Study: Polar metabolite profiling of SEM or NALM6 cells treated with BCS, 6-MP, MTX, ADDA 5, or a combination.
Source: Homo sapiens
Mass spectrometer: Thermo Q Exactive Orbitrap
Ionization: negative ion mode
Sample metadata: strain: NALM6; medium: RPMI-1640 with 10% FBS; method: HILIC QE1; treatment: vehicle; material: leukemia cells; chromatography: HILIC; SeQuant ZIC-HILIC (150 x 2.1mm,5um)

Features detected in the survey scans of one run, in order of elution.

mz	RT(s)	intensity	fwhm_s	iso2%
249.044	400	1.2e6	7	-
255.063	400	1.2e6	8	-
364.052	400	1.0e6	8	-
492.083	400	5.4e5	4	-
389.054	400	5.0e5	8	-
243.063	400	4.6e5	10	-
511.076	400	4.5e5	6	-
86.025	401	1.5e6	21	-
98.025	401	1.0e6	32	-
82.030	401	9.0e5	32	-
152.059	401	7.7e5	10	-
319.079	401	6.6e5	10	-
172.958	401	5.9e5	8	-
415.100	401	5.0e5	6	-
114.020	401	5.0e5	43	-
212.075	401	4.6e5	27	-
231.051	407	6.9e6	3	-
335.018	407	6.1e6	3	-
391.034	407	6.1e6	3	-
127.004	407	5.5e6	11	-
327.048	407	4.3e6	3	-
293.052	407	4.0e6	3	-
382.966	407	3.2e6	3	-
305.033	407	3.0e6	3	-
245.972	407	2.6e6	3	-
493.065	407	2.5e6	3	-
270.008	407	2.4e6	3	-
402.992	407	2.2e6	3	-
159.030	407	2.2e6	8	-
378.049	407	2.1e6	3	-
586.994	407	2.1e6	3	-
151.997	407	2.0e6	8	-
123.057	407	1.9e6	6	-
383.047	407	1.9e6	3	-
153.031	407	1.9e6	42	-
455.042	407	1.9e6	3	-
390.050	407	1.8e6	3	-
382.064	407	1.8e6	3	-
298.003	407	1.7e6	3	-
426.938	407	1.7e6	3	-
